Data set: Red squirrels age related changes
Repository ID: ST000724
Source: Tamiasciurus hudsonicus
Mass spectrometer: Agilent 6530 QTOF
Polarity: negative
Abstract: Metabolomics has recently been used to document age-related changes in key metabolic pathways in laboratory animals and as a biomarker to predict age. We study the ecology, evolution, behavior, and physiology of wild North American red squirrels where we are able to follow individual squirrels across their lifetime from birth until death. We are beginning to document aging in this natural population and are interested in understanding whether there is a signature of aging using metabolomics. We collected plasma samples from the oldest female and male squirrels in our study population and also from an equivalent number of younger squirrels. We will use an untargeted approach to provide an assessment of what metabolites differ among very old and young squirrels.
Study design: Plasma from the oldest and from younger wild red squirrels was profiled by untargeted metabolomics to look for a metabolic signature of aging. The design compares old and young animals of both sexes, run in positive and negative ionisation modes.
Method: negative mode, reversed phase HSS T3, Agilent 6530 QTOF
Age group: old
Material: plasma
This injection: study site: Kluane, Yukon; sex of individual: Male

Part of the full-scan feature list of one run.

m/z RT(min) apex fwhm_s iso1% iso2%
828.540 21.71 3.0e3 3 69 -
257.208 21.71 1.8e3 5 - -
443.224 21.71 1.8e3 4 - -
620.275 21.71 1.7e3 5 - -
365.145 21.71 1.4e3 8 - -
269.212 21.72 6.8e3 6 22 -
277.146 21.73 3.4e3 3 - -
481.283 21.73 3.0e3 3 - -
199.170 21.73 2.6e3 5 - -
535.327 21.73 2.0e3 3 45 -
467.304 21.73 1.8e3 4 30 -
578.260 21.73 1.5e3 4 - -
223.170 21.75 6.9e3 3 17 -
402.236 21.75 1.7e3 3 - -
299.095 21.75 1.6e3 3 - -
474.264 21.75 9.7e3 4 - -
299.151 21.76 2.1e3 16 - -
102.954 21.76 2.0e3 33 - -
379.251 21.77 4.6e3 5 - -
528.286 21.77 3.1e3 6 - -
283.171 21.77 3.0e3 3 - -
407.278 21.77 2.6e3 4 - -
300.226 21.77 1.7e3 3 - -
606.304 21.77 1.4e3 5 - -
477.253 21.78 5.1e3 5 31 -
343.282 21.78 1.9e3 3 - -
663.375 21.78 1.6e3 4 - -
271.227 21.80 4.7e3 4 13 -
295.381 21.80 1.4e3 8 - -
427.261 21.80 8.3e3 3 30 39
437.290 21.80 4.7e3 3 35 -
459.273 21.80 3.8e3 4 33 -
211.170 21.80 1.5e3 4 - -
689.533 21.80 1.5e3 3 - -
134.893 21.82 4.3e3 54 - -
436.201 21.82 2.0e3 4 - -
405.269 21.82 1.7e3 2 - -
433.317 21.82 1.7e3 3 - -
478.168 21.82 1.5e3 4 - -
377.190 21.83 7.1e3 3 - -
446.229 21.83 4.7e3 4 - -
402.152 21.83 4.3e3 4 - -
380.169 21.83 4.1e3 5 - -
757.494 21.83 2.0e3 3 - -
587.381 21.83 1.9e3 3 - -
423.188 21.83 1.5e3 7 - -
257.130 21.84 8.1e3 4 15 35
377.270 21.84 7.7e3 23 - -
489.317 21.84 7.4e3 3 27 -
586.316 21.84 7.2e3 3 39 -
329.129 21.84 5.6e3 3 - -
359.220 21.84 5.0e3 3 - -
403.140 21.84 4.5e3 3 24 -
433.220 21.84 3.6e3 7 30 -
519.401 21.84 3.5e3 4 34 -
551.295 21.84 3.5e3 3 - -
557.307 21.84 3.3e3 3 29 -
325.116 21.84 3.1e3 3 - -
557.441 21.84 3.1e3 3 35 -
343.231 21.84 3.1e3 5 - -
293.240 21.84 2.7e3 3 - -
117.928 21.84 2.2e3 38 - -
128.950 21.84 2.2e3 14 - -
358.060 21.84 2.2e3 3 - -
102.955 21.84 2.1e3 3 - -
110.976 21.84 2.0e3 51 - -
637.466 21.84 1.8e3 3 53 -
393.105 21.84 1.5e3 3 - -
101.024 21.84 1.4e3 22 - -
569.266 21.84 1.4e3 2 - -
283.228 21.85 5.8e3 6 - -
550.311 21.85 4.2e3 4 - -
501.276 21.85 3.9e3 4 - -
356.062 21.85 3.8e3 3 - -
360.014 21.85 3.5e3 3 - -
362.010 21.85 3.4e3 3 - -
369.233 21.85 2.5e3 5 - -
295.160 21.85 2.4e3 3 - -
643.489 21.85 2.3e3 3 47 -
347.107 21.85 2.2e3 4 - -
705.457 21.85 1.9e3 2 - -
215.032 21.85 1.7e3 26 - -
499.281 21.85 1.6e3 4 - -
191.860 21.85 1.5e3 2 - -
316.078 21.85 1.5e3 3 - -
531.446 21.85 1.5e3 4 - -
331.215 21.85 8.2e3 4 - -
836.544 21.85 4.0e3 4 66 26
784.475 21.85 3.9e3 3 42 -
854.553 21.85 2.4e3 2 - -
498.269 21.85 1.7e3 4 - -
392.193 21.85 1.6e3 4 - -
502.292 21.86 6.2e3 3 - -
429.195 21.86 5.7e3 3 - -
895.557 21.86 5.2e3 3 52 -
328.100 21.86 4.2e3 6 - -
399.197 21.86 2.7e3 2 - -
284.225 21.86 2.6e3 4 - -
812.543 21.86 2.5e3 3 46 -
487.298 21.86 1.5e3 9 - -
314.120 21.86 1.5e3 4 - -
878.523 21.87 7.1e3 3 53 24
634.247 21.87 6.2e3 3 38 15
620.276 21.87 6.0e3 4 - -
397.177 21.87 5.9e3 3 27 -
648.261 21.87 4.8e3 4 49 -
698.291 21.87 4.0e3 3 37 -
622.276 21.87 2.3e3 4 - -
688.265 21.87 1.8e3 4 - -
429.300 21.88 7.6e3 3 29 -
243.197 21.88 4.9e3 3 - -
882.545 21.88 2.4e3 3 59 -
516.288 21.88 2.3e3 4 - -
848.535 21.88 1.7e3 4 - -
617.479 21.88 1.5e3 3 - -
991.579 21.89 4.5e3 3 64 23
542.256 21.89 2.0e3 4 - -
599.348 21.89 1.5e3 5 - -
449.153 21.90 3.5e3 3 34 -
962.506 21.90 2.4e3 2 - -
332.224 21.90 1.6e3 4 - -
739.413 21.90 1.6e3 2 - -
952.477 21.90 1.4e3 2 - -
852.470 21.90 6.7e3 3 52 -
665.389 21.90 3.9e3 5 45 18
447.189 21.90 3.5e3 5 - -
506.130 21.90 3.0e3 5 - -
743.273 21.90 2.9e3 3 - -
858.523 21.90 2.6e3 5 59 -
269.211 21.90 2.6e3 4 21 -
807.507 21.90 1.5e3 5 - -
967.578 21.90 1.5e3 4 74 -
874.459 21.91 3.4e3 2 44 -
440.195 21.91 2.9e3 2 - -
311.218 21.91 1.6e3 5 - -
458.085 21.91 1.5e3 3 - -
197.807 21.92 6.7e3 2 - -
195.811 21.92 5.7e3 2 - -
475.133 21.92 4.9e3 3 29 -
838.333 21.92 4.6e3 2 79 -
531.134 21.92 4.2e3 4 32 17
494.107 21.92 3.7e3 3 39 -
507.149 21.92 3.7e3 5 - -
845.372 21.92 3.6e3 3 - -
153.868 21.92 3.5e3 3 - -
357.263 21.92 3.2e3 4 - -
835.351 21.92 3.2e3 3 80 62
505.074 21.92 3.0e3 4 - -
675.359 21.92 2.9e3 3 42 27
503.074 21.92 2.8e3 3 - -
880.274 21.92 2.7e3 2 - -
534.094 21.92 2.6e3 3 - -
346.203 21.92 2.5e3 4 25 -
155.866 21.92 2.5e3 3 - -
536.087 21.92 2.2e3 3 - -
765.405 21.92 1.6e3 5 - -
846.387 21.92 1.6e3 4 - -
525.130 21.92 1.6e3 5 - -
336.221 21.92 1.4e3 4 - -
849.306 21.92 1.4e3 2 - -
460.086 21.92 1.4e3 4 - -
446.192 21.93 8.4e3 5 - -
697.432 21.93 5.8e3 5 43 18
513.175 21.93 5.1e3 5 29 -
450.264 21.93 3.2e3 4 - -
422.109 21.93 2.8e3 4 39 64
503.137 21.93 2.0e3 5 - -
271.228 21.94 5.7e3 4 20 -
790.559 21.94 4.7e3 5 52 14
727.445 21.94 4.0e3 3 54 -
610.248 21.94 2.2e3 7 51 -
624.262 21.94 1.8e3 4 37 -
581.161 21.94 1.7e3 6 - -
938.507 21.94 1.5e3 4 56 -
928.483 21.94 1.5e3 4 - -
557.268 21.94 1.5e3 4 - -
462.180 21.94 1.4e3 4 - -
369.217 21.95 4.3e3 7 - -
285.243 21.95 4.3e3 3 - -
842.549 21.95 1.5e3 3 - -
575.149 21.95 1.4e3 5 - -
309.174 21.95 9.5e3 14 - -
606.303 21.95 4.6e3 4 32 -
305.247 21.95 2.6e3 4 - -
401.252 21.95 2.4e3 4 - -
355.205 21.95 2.3e3 4 - -
429.301 21.96 1.0e4 3 30 38
475.306 21.96 1.0e4 3 34 -
465.282 21.96 3.7e3 4 - -
371.227 21.96 2.4e3 4 26 -
497.294 21.96 2.3e3 3 34 -
596.274 21.96 1.7e3 3 - -
433.292 21.97 2.9e3 8 - -
293.210 21.97 2.8e3 5 26 -
479.330 21.97 2.1e3 4 - -
174.955 21.98 4.6e3 4 - -
487.306 21.98 4.3e3 3 - -
136.892 21.98 2.3e3 48 - -
331.206 21.98 2.2e3 6 - -
310.177 21.98 2.0e3 13 - -
